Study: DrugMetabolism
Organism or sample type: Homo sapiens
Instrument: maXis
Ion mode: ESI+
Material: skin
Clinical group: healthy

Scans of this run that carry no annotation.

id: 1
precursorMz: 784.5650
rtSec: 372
productMz: [117.087, 175.131, 186.124, 371.241, 389.255, 448.292, 505.333, 621.422, 775.542, 781.545, 781.584, 782.554, 782.627, 784.563]
RelativeIntensity: [0.70, 0.87, 0.52, 0.35, 0.39, 0.36, 0.42, 0.71, 0.37, 0.39, 0.67, 0.52, 0.46, 1.00]

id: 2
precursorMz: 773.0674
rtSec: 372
productMz: [117.087, 186.121, 215.143, 233.173, 244.165, 273.184, 302.210, 331.231, 389.253, 447.293, 505.330, 563.376, 621.420, 737.500]
RelativeIntensity: [0.52, 1.00, 0.80, 0.90, 0.74, 0.96, 0.75, 0.51, 0.58, 0.70, 0.75, 0.58, 0.66, 0.64]

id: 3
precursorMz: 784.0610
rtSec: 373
productMz: [115.071, 117.086, 157.121, 173.114, 175.126, 233.175, 244.162, 302.210, 447.293, 563.383, 621.425, 781.575, 781.612, 784.062]
RelativeIntensity: [0.40, 0.30, 0.25, 0.24, 0.33, 0.27, 0.33, 0.30, 0.25, 0.29, 0.20, 0.23, 0.24, 1.00]

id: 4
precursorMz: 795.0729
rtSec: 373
productMz: [108.081, 115.072, 117.085, 137.099, 175.130, 204.150, 231.159, 233.172, 262.197, 291.212, 337.110, 445.319, 793.439, 793.543]
RelativeIntensity: [0.37, 0.50, 0.78, 0.34, 1.00, 0.71, 0.33, 0.95, 0.34, 0.39, 0.29, 0.38, 0.38, 0.31]

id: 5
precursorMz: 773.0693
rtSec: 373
productMz: [117.085, 175.129, 186.120, 215.145, 244.164, 273.187, 302.208, 389.256, 447.292, 505.334, 563.378, 621.420, 737.504, 771.514]
RelativeIntensity: [0.88, 0.81, 0.99, 1.00, 0.96, 0.86, 0.49, 0.43, 0.62, 0.49, 0.50, 0.36, 0.42, 0.40]

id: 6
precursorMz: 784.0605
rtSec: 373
productMz: [117.087, 175.131, 186.121, 231.166, 233.173, 244.164, 264.183, 273.186, 331.226, 365.133, 505.336, 563.381, 781.604, 784.063]
RelativeIntensity: [0.40, 0.58, 0.20, 0.16, 0.25, 0.19, 0.24, 0.30, 0.26, 0.37, 0.17, 0.16, 0.41, 1.00]

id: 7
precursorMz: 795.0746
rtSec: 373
productMz: [108.081, 115.073, 117.085, 137.103, 175.135, 204.152, 233.170, 378.275, 483.354, 496.333, 791.555, 792.614, 793.432, 793.526]
RelativeIntensity: [0.63, 0.62, 0.77, 0.74, 0.48, 1.00, 0.79, 0.49, 0.59, 0.44, 0.70, 0.47, 0.73, 0.57]

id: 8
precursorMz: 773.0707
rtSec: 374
productMz: [115.069, 117.086, 175.131, 186.122, 215.143, 244.165, 273.185, 302.209, 331.228, 389.257, 447.292, 563.380, 621.416, 771.513]
RelativeIntensity: [0.39, 0.55, 0.67, 1.00, 0.81, 0.61, 0.48, 0.61, 0.41, 0.39, 0.58, 0.47, 0.44, 0.54]

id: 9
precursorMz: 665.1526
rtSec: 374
productMz: [87.039, 101.090, 108.079, 117.088, 175.131, 224.104, 233.172, 262.189, 292.219, 357.245, 357.267, 401.292, 495.273, 663.463]
RelativeIntensity: [0.36, 0.42, 0.44, 0.60, 0.31, 0.33, 0.46, 0.29, 0.29, 0.29, 0.37, 0.46, 0.28, 1.00]

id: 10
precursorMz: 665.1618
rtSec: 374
productMz: [99.076, 108.080, 115.070, 117.086, 137.102, 166.125, 175.131, 204.154, 233.170, 291.214, 349.250, 357.269, 663.461, 663.541]
RelativeIntensity: [0.41, 0.67, 0.29, 1.00, 0.46, 0.32, 0.80, 0.27, 0.25, 0.40, 0.38, 0.25, 0.84, 0.25]

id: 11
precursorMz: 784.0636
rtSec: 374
productMz: [115.069, 117.085, 157.120, 175.131, 215.143, 233.179, 244.160, 302.206, 445.277, 679.455, 775.548, 781.567, 781.628, 784.069]
RelativeIntensity: [0.59, 0.48, 0.58, 1.00, 0.63, 0.53, 0.56, 0.47, 0.53, 0.55, 0.52, 0.55, 0.93, 0.81]

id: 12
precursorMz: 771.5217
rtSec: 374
productMz: [115.070, 117.087, 175.128, 186.122, 215.144, 233.175, 273.186, 302.204, 331.229, 563.374, 621.416, 679.460, 768.509, 771.513]
RelativeIntensity: [0.50, 0.53, 0.49, 1.00, 0.59, 0.41, 0.38, 0.40, 0.34, 0.48, 0.33, 0.32, 0.55, 0.97]

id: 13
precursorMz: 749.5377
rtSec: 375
productMz: [108.084, 117.085, 157.116, 166.127, 175.130, 195.150, 233.179, 291.220, 337.105, 622.447, 745.525, 745.840, 746.171, 746.535]
RelativeIntensity: [0.45, 1.00, 0.44, 0.75, 0.63, 0.36, 0.64, 0.61, 0.58, 0.39, 0.54, 0.67, 0.45, 0.67]

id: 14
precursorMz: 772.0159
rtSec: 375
productMz: [117.086, 157.100, 157.115, 186.123, 215.147, 233.173, 244.166, 273.186, 447.299, 505.336, 679.460, 768.516, 769.517, 772.019]
RelativeIntensity: [0.78, 0.50, 0.43, 0.89, 0.57, 0.56, 0.73, 0.66, 0.58, 0.51, 0.48, 0.83, 0.39, 1.00]

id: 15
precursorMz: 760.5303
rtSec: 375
productMz: [87.037, 99.073, 108.080, 117.087, 137.103, 157.119, 175.129, 195.146, 204.156, 233.173, 291.214, 349.259, 737.511, 757.533]
RelativeIntensity: [0.13, 0.15, 0.18, 0.34, 0.28, 0.16, 1.00, 0.14, 0.15, 0.49, 0.20, 0.14, 0.15, 0.14]

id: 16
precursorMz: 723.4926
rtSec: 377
productMz: [87.038, 108.080, 117.085, 166.124, 175.131, 439.210, 495.267, 551.320, 607.395, 608.392, 609.393, 663.448, 664.459, 685.437]
RelativeIntensity: [0.22, 0.33, 0.59, 0.18, 0.52, 0.20, 0.42, 0.31, 0.64, 0.34, 0.20, 1.00, 0.45, 0.35]

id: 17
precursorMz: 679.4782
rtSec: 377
productMz: [101.090, 117.085, 206.135, 233.178, 235.150, 273.190, 337.106, 338.107, 365.137, 366.136, 380.245, 409.264, 438.284, 438.792]
RelativeIntensity: [0.05, 0.10, 0.06, 0.05, 0.05, 0.07, 0.41, 0.08, 1.00, 0.14, 0.09, 0.05, 0.07, 0.05]

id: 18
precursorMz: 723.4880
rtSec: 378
productMz: [108.081, 117.086, 166.124, 175.129, 233.173, 495.265, 551.327, 552.333, 607.395, 608.396, 663.455, 664.455, 685.433, 686.443]
RelativeIntensity: [0.13, 0.24, 0.15, 0.22, 0.19, 0.20, 0.24, 0.11, 0.47, 0.15, 1.00, 0.41, 0.23, 0.10]

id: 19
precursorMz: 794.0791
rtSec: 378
productMz: [101.089, 108.080, 115.072, 117.088, 157.119, 159.134, 166.124, 175.128, 195.145, 204.154, 233.172, 251.180, 262.193, 349.259]
RelativeIntensity: [0.29, 0.63, 0.37, 0.65, 0.33, 0.27, 0.59, 1.00, 0.30, 0.30, 0.88, 0.25, 0.30, 0.33]

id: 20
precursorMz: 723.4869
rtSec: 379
productMz: [117.087, 175.132, 233.171, 495.267, 551.329, 552.331, 607.394, 608.397, 663.452, 664.458, 665.457, 685.437, 686.445, 723.477]
RelativeIntensity: [0.15, 0.11, 0.10, 0.21, 0.27, 0.11, 0.41, 0.22, 1.00, 0.60, 0.11, 0.28, 0.10, 0.22]

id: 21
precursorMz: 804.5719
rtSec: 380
productMz: [117.086, 157.118, 175.131, 186.124, 215.143, 233.174, 244.164, 273.184, 302.209, 389.250, 447.294, 563.377, 621.425, 737.501]
RelativeIntensity: [0.78, 0.51, 0.61, 1.00, 0.60, 0.60, 0.94, 0.60, 0.37, 0.43, 0.66, 0.43, 0.52, 0.38]

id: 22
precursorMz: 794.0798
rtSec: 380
productMz: [101.092, 108.080, 115.071, 117.087, 137.103, 145.118, 157.119, 166.127, 175.129, 204.150, 233.174, 262.194, 291.215, 320.238]
RelativeIntensity: [0.32, 0.59, 0.48, 1.00, 0.42, 0.23, 0.40, 0.32, 0.98, 0.51, 0.77, 0.42, 0.40, 0.30]

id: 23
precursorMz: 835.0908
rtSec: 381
productMz: [115.073, 117.086, 173.075, 175.133, 186.120, 215.142, 235.165, 244.164, 302.208, 389.261, 505.338, 621.417, 679.462, 804.565]
RelativeIntensity: [0.33, 0.61, 1.00, 0.45, 0.37, 0.61, 0.28, 0.50, 0.65, 0.65, 0.37, 0.32, 0.38, 0.36]

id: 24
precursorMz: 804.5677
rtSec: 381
productMz: [99.074, 117.086, 157.119, 175.131, 186.122, 215.142, 233.172, 244.166, 273.186, 302.207, 331.229, 389.253, 505.337, 563.377]
RelativeIntensity: [0.42, 0.61, 0.45, 0.51, 1.00, 0.89, 0.45, 0.89, 0.78, 0.56, 0.49, 0.44, 0.41, 0.43]

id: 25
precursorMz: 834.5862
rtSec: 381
productMz: [99.075, 115.071, 173.078, 175.133, 185.114, 186.122, 215.141, 244.169, 302.208, 331.229, 360.250, 621.424, 680.463, 804.569]
RelativeIntensity: [0.33, 0.29, 1.00, 0.23, 0.24, 0.30, 0.44, 0.24, 0.28, 0.22, 0.34, 0.23, 0.25, 0.32]

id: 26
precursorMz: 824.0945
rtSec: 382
productMz: [99.076, 101.090, 108.080, 115.071, 117.086, 166.127, 175.131, 195.145, 204.153, 233.174, 234.180, 262.194, 291.215, 822.232]
RelativeIntensity: [0.40, 0.24, 0.44, 0.41, 0.52, 0.54, 0.80, 0.39, 0.52, 1.00, 0.26, 0.29, 0.59, 0.31]

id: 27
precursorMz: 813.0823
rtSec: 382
productMz: [99.074, 117.086, 175.130, 215.148, 233.174, 302.209, 331.205, 621.418, 622.429, 634.571, 652.589, 679.458, 811.530, 813.074]
RelativeIntensity: [0.28, 0.29, 0.25, 0.30, 0.29, 0.23, 0.34, 0.25, 0.24, 0.27, 0.28, 0.24, 0.93, 1.00]

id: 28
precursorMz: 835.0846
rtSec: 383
productMz: [117.086, 173.077, 175.131, 186.122, 215.144, 233.174, 244.165, 273.187, 302.207, 331.227, 447.307, 795.546, 804.565, 805.071]
RelativeIntensity: [0.66, 0.72, 0.37, 0.52, 0.40, 0.32, 0.60, 0.62, 1.00, 0.47, 0.32, 0.33, 0.53, 0.37]

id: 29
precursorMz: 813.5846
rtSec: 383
productMz: [175.131, 186.125, 215.139, 216.139, 331.230, 448.295, 563.386, 653.599, 663.459, 798.457, 805.073, 811.532, 811.625, 813.584]
RelativeIntensity: [0.40, 0.18, 0.19, 0.13, 0.14, 0.18, 0.65, 0.16, 0.19, 0.15, 0.16, 1.00, 0.20, 0.67]

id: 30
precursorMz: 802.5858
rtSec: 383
productMz: [117.085, 175.131, 186.121, 215.143, 233.175, 244.166, 273.188, 331.226, 389.253, 447.300, 505.334, 563.377, 679.458, 801.038]
RelativeIntensity: [0.59, 0.67, 0.85, 0.73, 0.42, 0.81, 1.00, 0.45, 0.41, 0.52, 0.59, 0.45, 0.52, 0.47]

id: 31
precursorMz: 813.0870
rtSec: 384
productMz: [87.038, 117.087, 175.130, 187.123, 215.140, 273.186, 313.194, 337.103, 340.236, 447.297, 621.420, 652.588, 811.528, 813.082]
RelativeIntensity: [0.22, 0.28, 0.24, 0.15, 0.22, 0.21, 0.21, 0.16, 0.16, 0.25, 0.24, 0.28, 1.00, 0.93]

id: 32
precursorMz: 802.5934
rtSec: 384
productMz: [99.076, 117.087, 175.131, 186.123, 215.142, 233.169, 244.165, 273.184, 389.253, 447.294, 621.416, 679.458, 800.538, 801.040]
RelativeIntensity: [0.47, 0.69, 0.89, 0.91, 1.00, 0.48, 0.76, 0.56, 0.74, 0.59, 0.53, 0.46, 0.68, 0.47]

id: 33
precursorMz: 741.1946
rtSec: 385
productMz: [149.042, 167.052, 225.042, 233.172, 239.093, 299.061, 300.062, 355.069, 359.029, 415.035, 429.086, 503.110, 504.110, 505.108]
RelativeIntensity: [0.22, 0.17, 0.15, 0.18, 0.17, 1.00, 0.31, 0.38, 0.28, 0.33, 0.42, 0.53, 0.30, 0.20]

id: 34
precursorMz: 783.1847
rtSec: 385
productMz: [115.070, 117.087, 124.081, 137.102, 166.127, 175.132, 233.173, 357.088, 541.399, 663.451, 780.529, 781.185, 781.603, 783.190]
RelativeIntensity: [0.14, 0.21, 0.16, 0.11, 0.21, 0.11, 0.60, 0.11, 0.11, 0.24, 0.13, 1.00, 0.22, 0.47]

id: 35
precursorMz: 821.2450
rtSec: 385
productMz: [175.128, 291.212, 299.059, 355.072, 356.068, 357.071, 359.025, 371.103, 415.032, 429.094, 503.106, 504.104, 817.060, 817.567]
RelativeIntensity: [0.57, 0.42, 0.41, 0.57, 0.63, 0.58, 0.58, 1.00, 0.38, 0.82, 0.44, 0.45, 0.64, 0.62]

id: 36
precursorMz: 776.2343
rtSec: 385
productMz: [223.070, 285.008, 297.083, 299.063, 355.067, 356.070, 357.070, 359.025, 371.103, 372.102, 429.086, 430.097, 445.122, 504.108]
RelativeIntensity: [0.20, 0.22, 0.27, 0.53, 0.77, 0.28, 0.32, 0.40, 1.00, 0.34, 0.43, 0.20, 0.55, 0.20]

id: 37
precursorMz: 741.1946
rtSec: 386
productMz: [149.040, 157.121, 175.129, 233.173, 239.092, 299.062, 300.064, 355.063, 359.027, 415.040, 429.089, 503.110, 505.110, 724.573]
RelativeIntensity: [0.17, 0.19, 0.23, 0.29, 0.26, 1.00, 0.33, 0.18, 0.22, 0.20, 0.62, 0.73, 0.33, 0.26]

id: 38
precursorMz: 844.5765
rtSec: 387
productMz: [115.070, 175.133, 186.120, 215.147, 235.160, 291.213, 337.106, 489.330, 840.658, 841.539, 841.626, 842.537, 842.603, 844.581]
RelativeIntensity: [0.08, 0.06, 0.05, 0.06, 0.06, 0.08, 0.05, 0.05, 0.06, 0.19, 0.05, 0.10, 0.09, 1.00]

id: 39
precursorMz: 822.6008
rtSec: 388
productMz: [108.081, 115.070, 117.085, 137.102, 157.118, 159.134, 166.125, 175.130, 204.152, 233.174, 262.191, 291.221, 483.347, 819.553]
RelativeIntensity: [0.39, 0.52, 0.46, 0.22, 0.41, 0.28, 0.23, 1.00, 0.30, 0.51, 0.39, 0.31, 0.23, 0.19]

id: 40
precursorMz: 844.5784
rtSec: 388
productMz: [179.142, 186.122, 244.167, 273.188, 401.283, 474.274, 795.534, 834.091, 841.538, 841.588, 842.103, 842.238, 842.567, 844.583]
RelativeIntensity: [0.05, 0.05, 0.05, 0.05, 0.05, 0.04, 0.06, 0.04, 0.09, 0.04, 0.12, 0.05, 0.06, 1.00]

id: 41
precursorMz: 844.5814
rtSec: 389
productMz: [117.087, 157.098, 331.213, 389.232, 505.334, 563.386, 679.454, 840.664, 841.550, 841.899, 842.101, 842.548, 842.618, 844.578]
RelativeIntensity: [0.04, 0.04, 0.03, 0.03, 0.03, 0.04, 0.03, 0.03, 0.05, 0.04, 0.05, 0.06, 0.05, 1.00]

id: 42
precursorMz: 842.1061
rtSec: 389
productMz: [87.037, 101.089, 115.070, 159.137, 175.132, 186.120, 215.144, 217.180, 331.229, 447.296, 679.479, 737.494, 839.658, 842.101]
RelativeIntensity: [0.51, 0.52, 0.77, 0.68, 0.49, 1.00, 0.70, 0.68, 0.70, 0.53, 0.51, 0.51, 0.66, 0.85]

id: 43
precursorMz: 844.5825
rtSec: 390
productMz: [117.086, 186.121, 215.164, 505.331, 563.381, 840.671, 841.088, 841.544, 841.593, 841.935, 842.104, 842.531, 842.604, 844.581]
RelativeIntensity: [0.02, 0.03, 0.02, 0.03, 0.02, 0.02, 0.02, 0.02, 0.04, 0.02, 0.06, 0.02, 0.07, 1.00]

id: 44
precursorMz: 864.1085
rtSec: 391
productMz: [117.087, 175.128, 186.122, 215.143, 233.172, 244.163, 273.188, 302.210, 302.705, 331.220, 447.308, 563.378, 833.596, 834.089]
RelativeIntensity: [0.56, 0.59, 0.69, 0.67, 0.35, 1.00, 0.60, 0.42, 0.41, 0.43, 0.40, 0.43, 0.62, 0.36]

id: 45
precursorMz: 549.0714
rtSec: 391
productMz: [87.037, 108.082, 115.070, 117.091, 137.104, 163.077, 175.131, 195.157, 209.900, 224.164, 233.170, 280.262, 291.213, 367.271]
RelativeIntensity: [0.53, 0.67, 0.54, 0.33, 0.52, 0.15, 1.00, 0.20, 0.15, 0.25, 0.51, 0.16, 0.31, 0.22]

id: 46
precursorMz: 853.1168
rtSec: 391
productMz: [87.039, 108.079, 117.087, 157.120, 166.122, 173.118, 175.131, 204.150, 233.176, 262.196, 291.220, 320.238, 329.246, 349.262]
RelativeIntensity: [0.20, 0.32, 0.76, 0.33, 0.29, 0.20, 1.00, 0.39, 0.74, 0.72, 0.52, 0.49, 0.23, 0.21]

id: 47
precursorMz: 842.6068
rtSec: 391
productMz: [99.076, 117.086, 206.148, 215.162, 244.165, 389.254, 447.291, 505.336, 621.428, 679.449, 795.536, 839.664, 840.653, 842.606]
RelativeIntensity: [0.22, 0.19, 0.19, 0.21, 0.19, 0.35, 0.24, 0.46, 0.33, 0.18, 0.18, 0.57, 0.32, 1.00]

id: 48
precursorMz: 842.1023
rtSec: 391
productMz: [157.121, 175.129, 186.126, 215.147, 244.160, 273.190, 302.206, 447.302, 563.382, 621.426, 795.563, 833.597, 839.651, 842.102]
RelativeIntensity: [0.18, 0.43, 0.23, 0.30, 0.16, 0.23, 0.12, 0.20, 0.28, 0.18, 0.20, 0.15, 0.50, 1.00]

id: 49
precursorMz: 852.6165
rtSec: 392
productMz: [117.086, 137.102, 157.120, 166.126, 175.132, 204.156, 233.174, 262.195, 283.265, 337.104, 349.261, 387.291, 483.353, 850.698]
RelativeIntensity: [0.37, 0.27, 0.36, 0.43, 0.87, 0.31, 0.72, 1.00, 0.23, 0.23, 0.31, 0.20, 0.22, 0.18]

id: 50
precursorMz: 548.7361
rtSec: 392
productMz: [87.036, 99.073, 108.081, 115.073, 117.086, 137.103, 145.098, 175.129, 233.172, 338.103, 367.266, 483.341, 494.006, 519.005]
RelativeIntensity: [0.34, 0.16, 0.69, 0.17, 1.00, 0.54, 0.16, 0.72, 0.31, 0.18, 0.16, 0.15, 0.15, 0.16]

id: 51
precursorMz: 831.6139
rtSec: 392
productMz: [99.075, 117.087, 157.117, 175.131, 186.121, 215.143, 244.164, 273.185, 302.207, 389.251, 447.295, 563.382, 621.419, 737.506]
RelativeIntensity: [0.52, 0.57, 0.38, 0.64, 0.53, 0.97, 1.00, 0.97, 0.46, 0.58, 0.45, 0.44, 0.54, 0.39]

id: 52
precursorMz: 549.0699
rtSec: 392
productMz: [87.039, 99.075, 108.080, 115.070, 117.087, 118.087, 137.104, 157.124, 166.123, 175.129, 204.158, 262.189, 291.215, 298.346]
RelativeIntensity: [0.23, 0.14, 0.58, 0.15, 1.00, 0.10, 0.38, 0.10, 0.36, 0.52, 0.12, 0.17, 0.20, 0.13]

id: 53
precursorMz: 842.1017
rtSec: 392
productMz: [215.142, 233.170, 244.166, 340.731, 447.304, 505.343, 563.373, 621.413, 679.466, 737.514, 751.289, 839.656, 839.741, 842.102]
RelativeIntensity: [0.16, 0.23, 0.16, 0.14, 0.16, 0.14, 0.15, 0.14, 0.19, 0.24, 0.21, 0.58, 0.14, 1.00]

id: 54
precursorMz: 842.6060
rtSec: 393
productMz: [87.039, 117.087, 233.172, 244.170, 273.195, 389.251, 505.321, 679.460, 737.495, 795.552, 833.584, 839.658, 840.661, 842.601]
RelativeIntensity: [0.13, 0.33, 0.11, 0.13, 0.11, 0.10, 0.12, 0.16, 0.21, 0.12, 0.12, 0.54, 0.27, 1.00]

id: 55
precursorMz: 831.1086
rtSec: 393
productMz: [117.084, 175.130, 186.122, 215.145, 233.172, 244.164, 273.186, 302.207, 505.341, 621.420, 679.461, 737.502, 795.550, 829.555]
RelativeIntensity: [0.52, 0.54, 0.77, 0.57, 0.36, 1.00, 0.85, 0.42, 0.52, 0.66, 0.53, 0.47, 0.36, 0.40]

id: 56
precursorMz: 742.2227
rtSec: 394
productMz: [75.038, 99.076, 108.082, 115.070, 117.087, 118.091, 137.101, 166.125, 175.129, 195.148, 224.170, 233.173, 349.759, 739.592]
RelativeIntensity: [0.16, 0.21, 0.34, 0.36, 0.96, 0.22, 0.25, 0.16, 1.00, 0.14, 0.14, 0.29, 0.14, 0.14]

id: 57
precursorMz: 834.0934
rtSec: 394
productMz: [117.087, 157.102, 175.133, 186.121, 215.144, 244.164, 273.185, 302.208, 331.231, 360.255, 389.256, 447.306, 505.340, 563.377]
RelativeIntensity: [0.74, 0.44, 0.56, 0.85, 0.78, 0.60, 1.00, 0.92, 0.46, 0.39, 0.54, 0.41, 0.57, 0.49]

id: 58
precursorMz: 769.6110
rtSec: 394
productMz: [115.071, 137.104, 157.126, 175.127, 215.153, 233.174, 244.162, 269.168, 459.329, 563.393, 621.416, 767.502, 767.595, 769.615]
RelativeIntensity: [0.10, 0.13, 0.09, 0.19, 0.10, 0.15, 0.12, 0.09, 0.10, 0.10, 0.10, 0.38, 0.15, 1.00]

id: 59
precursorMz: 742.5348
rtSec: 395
productMz: [87.039, 101.094, 115.070, 117.086, 137.101, 157.119, 158.123, 175.132, 177.135, 233.174, 291.216, 349.257, 739.566, 740.601]
RelativeIntensity: [0.18, 0.22, 0.28, 1.00, 0.32, 0.21, 0.17, 0.51, 0.17, 0.50, 0.34, 0.17, 0.20, 0.17]

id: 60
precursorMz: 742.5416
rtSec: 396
productMz: [87.035, 99.076, 108.079, 115.072, 117.087, 137.101, 157.116, 159.133, 166.127, 175.130, 204.147, 233.171, 262.201, 291.214]
RelativeIntensity: [0.22, 0.11, 0.08, 0.23, 1.00, 0.13, 0.09, 0.07, 0.15, 0.72, 0.13, 0.27, 0.07, 0.26]

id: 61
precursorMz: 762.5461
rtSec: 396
productMz: [117.085, 157.118, 175.131, 195.147, 233.173, 244.237, 283.265, 291.220, 331.223, 483.348, 563.362, 592.422, 743.429, 760.299]
RelativeIntensity: [0.45, 0.26, 1.00, 0.35, 0.61, 0.22, 0.29, 0.35, 0.27, 0.20, 0.20, 0.21, 0.21, 0.22]

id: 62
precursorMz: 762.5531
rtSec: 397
productMz: [87.038, 99.074, 108.081, 115.068, 117.087, 159.134, 166.123, 175.130, 195.147, 233.177, 283.266, 284.267, 291.214, 599.442]
RelativeIntensity: [0.33, 0.18, 0.33, 0.21, 1.00, 0.21, 0.30, 0.23, 0.26, 0.18, 0.33, 0.25, 0.21, 0.18]

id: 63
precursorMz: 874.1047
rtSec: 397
productMz: [117.092, 158.124, 175.129, 233.171, 291.204, 309.276, 367.284, 467.310, 679.448, 871.112, 871.624, 872.175, 872.584, 874.106]
RelativeIntensity: [0.12, 0.15, 0.29, 0.29, 0.12, 0.19, 0.11, 0.11, 0.12, 0.20, 0.22, 0.13, 0.46, 1.00]

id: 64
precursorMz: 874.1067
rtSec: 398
productMz: [87.035, 99.075, 115.073, 119.095, 175.131, 351.217, 351.737, 389.249, 447.310, 870.116, 870.624, 871.120, 872.592, 874.109]
RelativeIntensity: [0.10, 0.10, 0.09, 0.08, 0.17, 0.08, 0.08, 0.10, 0.08, 0.10, 0.13, 0.09, 0.57, 1.00]

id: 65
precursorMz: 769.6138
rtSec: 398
productMz: [117.088, 175.131, 215.171, 233.176, 296.196, 337.917, 447.275, 505.338, 563.396, 737.476, 765.653, 767.485, 767.603, 769.613]
RelativeIntensity: [0.34, 0.21, 0.13, 0.20, 0.12, 0.19, 0.12, 0.12, 0.15, 0.16, 0.13, 0.38, 0.25, 1.00]

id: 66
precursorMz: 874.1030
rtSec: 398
productMz: [166.122, 175.131, 389.246, 524.346, 563.380, 679.452, 853.567, 870.601, 871.122, 871.597, 871.640, 872.155, 872.593, 874.105]
RelativeIntensity: [0.05, 0.07, 0.05, 0.04, 0.05, 0.04, 0.04, 0.07, 0.15, 0.09, 0.08, 0.06, 0.35, 1.00]

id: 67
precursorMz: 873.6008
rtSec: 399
productMz: [87.040, 99.073, 215.149, 233.176, 243.153, 309.275, 409.272, 438.783, 563.387, 619.362, 870.085, 871.137, 871.627, 873.602]
RelativeIntensity: [0.03, 0.03, 0.04, 0.04, 0.03, 0.04, 0.03, 0.04, 0.04, 0.03, 0.03, 0.11, 0.15, 1.00]

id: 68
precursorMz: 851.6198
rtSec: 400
productMz: [99.075, 101.089, 108.079, 115.070, 117.086, 137.103, 157.119, 166.126, 175.130, 195.147, 204.153, 233.175, 262.195, 291.215]
RelativeIntensity: [0.33, 0.27, 0.41, 0.43, 0.97, 0.32, 0.33, 0.39, 1.00, 0.33, 0.54, 0.99, 0.40, 0.27]

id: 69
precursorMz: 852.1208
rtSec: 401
productMz: [99.075, 101.092, 108.079, 115.071, 117.086, 137.101, 157.120, 166.125, 175.130, 195.150, 204.152, 233.173, 262.196, 291.217]
RelativeIntensity: [0.36, 0.22, 0.31, 0.26, 0.72, 0.51, 0.31, 0.45, 0.94, 0.19, 0.50, 1.00, 0.77, 0.69]

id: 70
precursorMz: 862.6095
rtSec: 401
productMz: [101.091, 117.087, 157.120, 175.129, 186.123, 215.143, 233.174, 244.164, 273.182, 302.206, 331.230, 447.292, 563.379, 795.544]
RelativeIntensity: [0.47, 0.92, 0.41, 0.69, 0.71, 0.66, 0.51, 0.89, 1.00, 0.38, 0.44, 0.54, 0.74, 0.67]

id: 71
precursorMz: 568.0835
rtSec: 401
productMz: [99.076, 108.081, 115.070, 117.086, 137.103, 157.120, 166.125, 175.133, 204.156, 233.176, 282.283, 425.326, 485.382, 486.376]
RelativeIntensity: [0.16, 0.80, 0.59, 0.81, 0.43, 0.32, 0.16, 1.00, 0.17, 0.24, 0.39, 0.16, 0.48, 0.17]

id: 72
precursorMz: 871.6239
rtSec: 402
productMz: [115.074, 117.085, 157.121, 186.124, 244.166, 302.202, 331.230, 389.251, 427.297, 563.380, 679.470, 737.504, 870.088, 871.628]
RelativeIntensity: [0.13, 0.19, 0.19, 0.23, 0.13, 0.14, 0.17, 0.22, 0.12, 0.40, 0.17, 0.15, 0.14, 1.00]

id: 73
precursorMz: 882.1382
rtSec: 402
productMz: [101.090, 108.080, 115.068, 117.088, 175.130, 204.153, 233.175, 262.195, 291.219, 349.262, 387.282, 445.329, 541.403, 880.585]
RelativeIntensity: [0.21, 0.38, 0.30, 0.32, 1.00, 0.25, 0.63, 0.28, 0.29, 0.40, 0.21, 0.22, 0.20, 0.30]

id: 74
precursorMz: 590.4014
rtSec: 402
productMz: [117.087, 166.123, 175.130, 186.117, 193.769, 214.117, 215.150, 233.171, 267.174, 496.316, 505.332, 555.500, 587.547, 590.400]
RelativeIntensity: [0.10, 0.06, 0.17, 0.05, 0.05, 0.07, 0.06, 0.06, 0.07, 0.09, 0.07, 0.06, 0.07, 1.00]

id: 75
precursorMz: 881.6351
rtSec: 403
productMz: [99.073, 101.092, 108.082, 117.086, 145.118, 159.137, 175.130, 204.157, 233.175, 262.192, 291.213, 291.722, 367.264, 407.284]
RelativeIntensity: [0.19, 0.28, 0.29, 0.90, 0.30, 0.32, 1.00, 0.19, 0.63, 0.27, 0.65, 0.23, 0.21, 0.16]

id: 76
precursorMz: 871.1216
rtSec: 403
productMz: [99.073, 115.071, 175.126, 186.120, 206.137, 244.161, 302.211, 380.744, 447.296, 505.335, 621.429, 679.464, 795.550, 871.126]
RelativeIntensity: [0.16, 0.16, 0.37, 0.26, 0.31, 0.18, 0.22, 0.18, 0.42, 0.22, 0.31, 0.31, 0.23, 1.00]

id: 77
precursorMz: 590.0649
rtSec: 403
productMz: [117.086, 156.070, 157.097, 175.133, 186.122, 193.768, 204.145, 213.784, 233.169, 291.149, 291.213, 386.719, 588.493, 590.066]
RelativeIntensity: [0.16, 0.10, 0.10, 0.11, 0.15, 0.13, 0.10, 0.14, 0.13, 0.13, 0.11, 0.10, 0.17, 1.00]

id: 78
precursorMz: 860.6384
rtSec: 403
productMz: [115.071, 117.086, 175.131, 186.121, 215.144, 244.166, 273.186, 302.207, 447.297, 505.337, 563.374, 795.541, 858.575, 859.076]
RelativeIntensity: [0.49, 0.55, 0.75, 0.63, 0.58, 0.93, 1.00, 0.54, 0.61, 0.46, 0.57, 0.47, 0.46, 0.50]

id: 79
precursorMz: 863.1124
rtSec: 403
productMz: [101.091, 117.087, 175.130, 186.122, 215.143, 233.175, 244.165, 273.185, 302.208, 331.225, 447.301, 563.377, 679.461, 737.497]
RelativeIntensity: [0.47, 0.42, 0.56, 0.55, 0.77, 0.54, 1.00, 0.72, 0.77, 0.45, 0.50, 0.37, 0.48, 0.38]

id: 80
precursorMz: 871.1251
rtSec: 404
productMz: [117.090, 175.133, 186.121, 215.146, 244.161, 360.750, 447.300, 563.375, 621.419, 679.465, 737.505, 853.599, 869.143, 871.123]
RelativeIntensity: [0.40, 0.33, 0.80, 0.40, 0.63, 0.38, 0.38, 0.86, 0.50, 0.34, 0.66, 0.48, 0.33, 1.00]

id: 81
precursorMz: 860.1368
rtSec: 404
productMz: [117.086, 157.119, 175.128, 186.122, 215.143, 244.165, 273.185, 302.208, 389.246, 447.296, 563.376, 621.417, 679.460, 737.499]
RelativeIntensity: [0.43, 0.34, 0.41, 0.39, 0.42, 0.53, 1.00, 0.43, 0.28, 0.35, 0.26, 0.45, 0.25, 0.30]

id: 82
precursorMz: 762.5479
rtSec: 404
productMz: [81.026, 99.074, 108.081, 117.084, 175.128, 195.149, 204.149, 233.174, 283.276, 291.219, 325.220, 345.255, 409.774, 599.440]
RelativeIntensity: [0.28, 0.29, 1.00, 0.40, 0.50, 0.47, 0.25, 0.77, 0.44, 0.46, 0.36, 0.26, 0.27, 0.27]

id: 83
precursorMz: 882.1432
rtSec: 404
productMz: [99.072, 108.082, 117.084, 137.103, 175.131, 195.146, 204.153, 217.105, 233.174, 291.218, 291.713, 309.223, 880.093, 880.603]
RelativeIntensity: [0.26, 0.28, 0.66, 0.31, 1.00, 0.32, 0.29, 0.36, 0.78, 0.84, 0.28, 0.29, 0.28, 0.33]

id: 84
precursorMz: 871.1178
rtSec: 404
productMz: [99.077, 157.122, 175.133, 186.120, 215.141, 244.167, 302.204, 311.224, 325.220, 331.226, 563.371, 621.425, 622.422, 863.118]
RelativeIntensity: [0.80, 0.47, 0.63, 0.60, 0.54, 0.87, 0.46, 0.57, 0.45, 0.77, 0.55, 1.00, 0.50, 0.46]

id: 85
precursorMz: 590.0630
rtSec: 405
productMz: [108.102, 117.086, 137.100, 166.124, 174.071, 175.127, 176.796, 194.106, 213.118, 228.819, 310.307, 358.713, 516.026, 590.064]
RelativeIntensity: [0.07, 0.17, 0.09, 0.09, 0.06, 0.12, 0.06, 0.07, 0.13, 0.07, 0.06, 0.07, 0.07, 1.00]

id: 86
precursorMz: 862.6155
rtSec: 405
productMz: [101.091, 175.131, 186.122, 233.173, 244.165, 273.187, 291.212, 302.208, 331.228, 389.257, 505.333, 621.423, 679.459, 795.546]
RelativeIntensity: [0.45, 0.57, 0.83, 0.47, 1.00, 0.65, 0.42, 0.48, 0.43, 0.50, 0.46, 0.45, 0.46, 0.41]

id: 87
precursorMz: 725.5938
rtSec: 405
productMz: [89.053, 108.082, 495.263, 551.326, 552.328, 607.386, 663.456, 664.455, 665.451, 685.423, 722.619, 723.476, 723.573, 725.594]
RelativeIntensity: [0.12, 0.11, 0.09, 0.14, 0.08, 0.20, 0.50, 0.13, 0.14, 0.18, 0.09, 0.20, 0.32, 1.00]

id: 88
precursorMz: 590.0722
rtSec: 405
productMz: [117.086, 137.102, 141.109, 175.130, 193.770, 194.104, 213.118, 215.150, 232.109, 233.179, 310.308, 371.719, 414.969, 590.065]
RelativeIntensity: [0.38, 0.22, 0.13, 0.23, 0.24, 0.14, 0.17, 0.12, 0.15, 0.24, 0.12, 0.13, 0.12, 1.00]

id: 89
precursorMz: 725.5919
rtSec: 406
productMz: [115.072, 137.059, 283.264, 495.262, 551.328, 607.388, 608.381, 663.452, 664.457, 664.525, 686.470, 723.471, 723.577, 725.591]
RelativeIntensity: [0.11, 0.08, 0.07, 0.19, 0.30, 0.23, 0.10, 0.52, 0.47, 0.07, 0.10, 0.16, 0.10, 1.00]

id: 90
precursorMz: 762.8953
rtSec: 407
productMz: [108.077, 117.086, 159.137, 175.127, 186.122, 195.147, 204.149, 233.173, 262.194, 283.259, 409.274, 467.313, 479.006, 759.210]
RelativeIntensity: [0.50, 0.51, 0.47, 1.00, 0.50, 0.47, 0.51, 1.00, 0.57, 0.51, 0.57, 0.96, 0.47, 0.49]

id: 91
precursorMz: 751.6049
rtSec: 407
productMz: [99.076, 108.080, 117.087, 137.102, 166.126, 175.131, 186.123, 215.142, 233.173, 389.251, 407.301, 447.293, 621.414, 751.604]
RelativeIntensity: [0.32, 0.68, 0.85, 0.66, 0.80, 0.87, 0.28, 0.31, 0.79, 0.30, 0.30, 0.42, 0.31, 1.00]
